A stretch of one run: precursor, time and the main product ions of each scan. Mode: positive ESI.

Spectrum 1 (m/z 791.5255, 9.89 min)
big peaks (>30%): 184.0731,791.5281
mid-size peaks (5-30%): 497.3094,789.5128
small peaks (<5%): 104.1074,125.0005,185.0763,305.9781,313.2768,314.2791,498.3180,535.2894,536.2889,611.4633,612.4717,613.4813,735.4492,737.4809,788.5179,788.6064,789.6141

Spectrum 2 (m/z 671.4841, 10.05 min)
big peaks (>30%): 184.0735,671.4860
mid-size peaks (5-30%): 669.4699
small peaks (<5%): 124.9986,335.2218,668.4603

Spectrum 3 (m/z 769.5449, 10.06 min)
big peaks (>30%): 184.0738
mid-size peaks (5-30%): 277.2160,313.2741,314.2773,589.4836
small peaks (<5%): 179.1412,185.0765,257.1887,275.2003,351.2539,587.4694,590.4869,767.5181

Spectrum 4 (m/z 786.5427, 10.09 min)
big peaks (>30%): 184.0737,786.5389
mid-size peaks (5-30%): 117.0912,505.3376,783.5205
small peaks (<5%): 99.0799,115.0749,175.1306,185.0758,186.1227,215.1469,233.1761,277.2134,313.1970,313.2786,314.2740,331.2116,389.2503,390.2578,447.2918,563.3801,589.4885,613.4834,621.4178,679.4684,737.4969,783.2831

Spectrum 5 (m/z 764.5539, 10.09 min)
big peaks (>30%): 184.0734
mid-size peaks (5-30%): 87.0470,108.0844,115.0757,117.0937,137.0995,157.1239,175.1326,185.0770,233.1744,277.2188,313.2721,335.2528,351.2463,589.4858,761.2507,761.5162,761.6068,762.5433,762.5864,764.5441
small peaks (<5%): 99.0810,101.0974,133.0860,291.2208,309.2407,621.4092

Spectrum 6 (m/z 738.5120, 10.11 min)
big peaks (>30%): 597.4880,598.4904
mid-size peaks (5-30%): 184.0735,263.2370,599.4941
small peaks (<5%): 95.0852,121.1020,135.1159,304.2635,306.2799,335.2572,337.2744

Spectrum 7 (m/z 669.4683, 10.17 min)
big peaks (>30%): 669.4701
mid-size peaks (5-30%): 184.0732,313.2721,571.4714,622.0260,667.4491
small peaks (<5%): 108.0873,109.0991,117.0922,131.0870,147.1198,157.1230,185.1352,259.2035,311.2567,357.1996,389.2431,487.3220,525.8607,666.4808

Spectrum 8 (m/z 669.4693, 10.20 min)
big peaks (>30%): 669.4702
mid-size peaks (5-30%): 135.1151,184.0752,313.2772,315.2306,333.2258,571.4712,666.2059,666.4640,666.7035,667.4517
small peaks (<5%): 108.0854,147.1198,157.1233,185.1306,259.2016,311.2586,339.2841,389.2370

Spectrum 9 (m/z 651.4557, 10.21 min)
big peaks (>30%): 651.4587
mid-size peaks (5-30%): 175.1315,313.2722,339.1963,648.4937,649.4455,649.4980
small peaks (<5%): 119.0821,184.0783,195.1474,285.2492,317.2094

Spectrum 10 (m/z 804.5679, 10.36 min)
big peaks (>30%): 184.0740
mid-size peaks (5-30%): 99.0792,117.0919,175.1339,185.0773,389.2552,801.5266,802.5372,802.5919
small peaks (<5%): 115.0768,176.1309,233.1751,307.2650,505.3390,622.4290,679.4504,800.5354,801.0334,802.0427

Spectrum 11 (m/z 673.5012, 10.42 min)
big peaks (>30%): 184.0739,673.5013
mid-size peaks (5-30%): 119.0855,185.0777,335.2197,573.4899,671.4834
small peaks (<5%): 117.0894,125.0011,133.0872,157.1009,177.1231,261.2241,313.2720,489.3209,505.3442,576.3798,671.3715

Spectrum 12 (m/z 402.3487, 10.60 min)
big peaks (>30%): 136.0517,137.0596,138.0666,177.0909,402.3521
mid-size peaks (5-30%): 108.0581,150.0686,163.0759,178.0950,191.1062
small peaks (<5%): 85.1015,109.0660,121.0566,139.0684,149.0557,149.0981,151.0763,159.0832,193.1199

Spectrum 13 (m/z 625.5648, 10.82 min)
big peaks (>30%): 622.0289,623.0318
mid-size peaks (5-30%): 477.9898,540.0056,624.0334
small peaks (<5%): 393.9699,415.9723,455.9879,475.9935,541.0089,558.0161

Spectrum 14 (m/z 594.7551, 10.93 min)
big peaks (>30%): 309.3265,310.3091,313.2747,327.3384
mid-size peaks (5-30%): 99.0792,108.0838,115.0777,117.0904,157.1233,166.1262,175.1388,233.1767,261.2190,263.2357,311.3142,312.3231,314.2766,327.2901,328.3406,337.2707,447.2967,505.3321,575.5037

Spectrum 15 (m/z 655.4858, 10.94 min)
big peaks (>30%): 655.4910
mid-size peaks (5-30%): 108.0870,115.0748,117.0907,157.1163,175.1326,186.1217,233.1771,313.2704,317.2054,409.2696,487.3263,496.3254,621.4192,653.4786
small peaks (<5%): 99.0796,137.1049,339.2928,438.2892,467.3132,505.3298,506.3399,525.3384,525.8505,545.3698,554.3752,563.3730,653.4266

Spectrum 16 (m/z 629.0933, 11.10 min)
big peaks (>30%): 629.0942
mid-size peaks (5-30%): 319.2269,341.3480,380.2469,438.2862,447.2936,505.3358,563.3886,621.4122
small peaks (<5%): 117.0876,135.1181,157.1211,215.1455,233.1855,285.2433,313.2036,313.2802,331.2132,342.2190,380.7505,389.2549,409.2631,409.7654,429.2853,467.3129,496.3387,506.3368,618.4471

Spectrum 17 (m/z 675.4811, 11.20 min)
big peaks (>30%): 675.4836
mid-size peaks (5-30%): 108.0842,155.0323,184.0714,237.2207,421.2511,447.2848,448.2784,505.3333,521.4586,522.4628,523.4637,543.4337,621.4196
small peaks (<5%): 109.1027,117.0913,380.2468,389.2539,438.2862,525.3450,561.3630,563.3715,672.4564,673.5521

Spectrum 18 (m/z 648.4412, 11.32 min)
big peaks (>30%): 648.4403
mid-size peaks (5-30%): 438.2903,447.2948,467.3060,621.4197
small peaks (<5%): 117.0925,175.1336,215.1474,313.1960,331.2103,351.2184,367.3664,371.2397,380.2489,389.2543,408.2651,409.2699,409.7755,439.2853,468.3072,496.3293,505.3087,505.3452,525.3495,563.3771,603.4037,622.4175,645.5113

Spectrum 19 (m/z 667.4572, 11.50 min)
big peaks (>30%): 667.4511
mid-size peaks (5-30%): 117.0919,157.0988,175.1363,313.2019,342.2198,371.2433,380.2431,389.2531,400.2634,409.2627,409.7723,438.2880,438.7908,447.2943,467.3054,467.8051,496.3334,496.8262,505.3299,525.3507,525.8410,554.3741,583.3859,621.4212,664.5007,665.5052,665.9525

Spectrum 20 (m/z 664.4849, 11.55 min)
big peaks (>30%): 117.0919,175.1333,313.2032,380.2506,389.2530,409.2705,438.2923,447.2953,467.3104,467.8175,496.3302,505.3321,561.3593,563.3780,583.3938,621.4130,661.5153
mid-size peaks (5-30%): 331.2086,371.2381,380.7434,390.2572,448.3052,468.3134,506.3366,525.3478,554.3637,583.8962,612.4185

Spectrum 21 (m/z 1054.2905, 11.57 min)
big peaks (>30%): 307.2636,1054.2898
mid-size peaks (5-30%): 133.0863,177.1111,245.2260,263.2379,308.2638,657.3630,658.3666,701.3899,963.6251,964.6334
small peaks (<5%): 109.0996,111.1144,123.1186,161.1365,179.1819,264.2374,281.2441,482.8167,583.4730,914.1841

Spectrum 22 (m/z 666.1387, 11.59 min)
big peaks (>30%): 117.0899,175.1319,186.1225,389.2491,409.2645,438.2877,447.2935,467.3066,496.3329,505.3336,525.3577,563.3802,621.4171,663.4840,664.4916
mid-size peaks (5-30%): 99.0820,157.1029,233.1780,313.1920,339.2870,380.2469,380.7411,407.2354,409.7692,468.3115,503.3189,523.4641,622.4229

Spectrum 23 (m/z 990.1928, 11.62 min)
big peaks (>30%): 990.1863
mid-size peaks (5-30%): 186.1246,307.2623,505.3358,621.4184,795.5446,988.6635
small peaks (<5%): 115.0765,157.1037,175.1339,308.2647,313.2042,389.2477,447.2964,554.3859,563.3743,679.4557,737.4873,738.4996,796.5519,853.5950,911.6387,986.0523,986.3760,986.7128,987.3810,987.7065,988.1996

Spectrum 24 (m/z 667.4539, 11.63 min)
big peaks (>30%): 667.4548
mid-size peaks (5-30%): 409.2644,438.2860,447.2898,467.3069,505.3357,563.3820,621.4173
small peaks (<5%): 117.0925,157.1059,175.1333,313.1997,331.2087,351.2296,371.2417,380.2426,389.2516,409.7719,438.7875,458.3033,467.8125,496.3322,525.3488,525.8512,554.3723,583.3885,612.4183,664.5057

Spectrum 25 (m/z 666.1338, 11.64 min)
big peaks (>30%): 99.0818,117.0902,157.1035,175.1333,331.2102,351.2270,380.2388,389.2530,409.2688,438.2863,438.7912,447.2898,467.3093,467.8101,496.3287,496.8312,505.3382,525.3480,525.8476,563.3699,621.4221,663.4948
mid-size peaks (5-30%): 81.0312,157.1227,371.2426,380.7490,439.2888,663.4462

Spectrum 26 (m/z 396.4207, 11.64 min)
big peaks (>30%): 396.4213
mid-size peaks (5-30%): 115.9629,147.1165
small peaks (<5%): 88.0772,203.1799

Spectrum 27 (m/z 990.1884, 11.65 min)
big peaks (>30%): 990.1862
mid-size peaks (5-30%): 157.1052,307.2639,447.2936,505.3368,563.3838,679.4674,737.5002,795.5454,986.0416,987.7082,988.6533
small peaks (<5%): 101.0945,115.0785,117.0919,133.0827,244.1636,389.2524,563.3522,621.4114,853.5804,969.6678,986.3817,986.7062,987.0589,987.2092,987.3933,988.0613

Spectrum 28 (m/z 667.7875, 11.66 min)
big peaks (>30%): 667.7883
mid-size peaks (5-30%): 438.2875,447.2943,496.3320,505.3329,665.9478,666.2017
small peaks (<5%): 117.0907,157.1037,175.1343,186.1257,233.1729,313.1979,331.2049,371.2436,380.2472,380.7461,389.2473,409.2654,409.7696,438.7933,448.3010,467.3137,525.3474,525.8568,554.3705,563.3752,621.4120

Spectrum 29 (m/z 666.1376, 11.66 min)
big peaks (>30%): 117.0899,157.1045,186.1244,313.1970,351.2277,380.2491,380.7498,389.2477,409.2672,409.7753,438.2865,438.7893,447.2930,467.3057,467.8126,496.3286,505.3311,525.3508,525.8520,554.3752,563.3790,583.3920,621.4191
mid-size peaks (5-30%): 342.2179,390.2506,496.8326,622.4226,663.5001

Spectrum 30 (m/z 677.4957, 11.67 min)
big peaks (>30%): 677.4969
mid-size peaks (5-30%): 155.0311,421.2519,449.2890,523.4708,545.4574
small peaks (<5%): 166.1301,175.1349,399.2729,422.2606,438.2886,496.3302,524.4752,525.3465,525.4812,549.4865,674.5010

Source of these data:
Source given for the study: food metagenome
Mass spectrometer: maXis
Study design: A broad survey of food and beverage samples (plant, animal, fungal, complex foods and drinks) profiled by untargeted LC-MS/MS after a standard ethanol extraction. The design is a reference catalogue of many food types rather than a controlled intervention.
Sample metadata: extract: ethanol-water (19:1); setting: solid material, frozen; food category: food_source_complex; material: Fish_based_zoo; method: C18 reverse phase UHPLC, ESI positive, Bruker maXis impact HD
Data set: GFOP - Food - Beverage - Data set 1
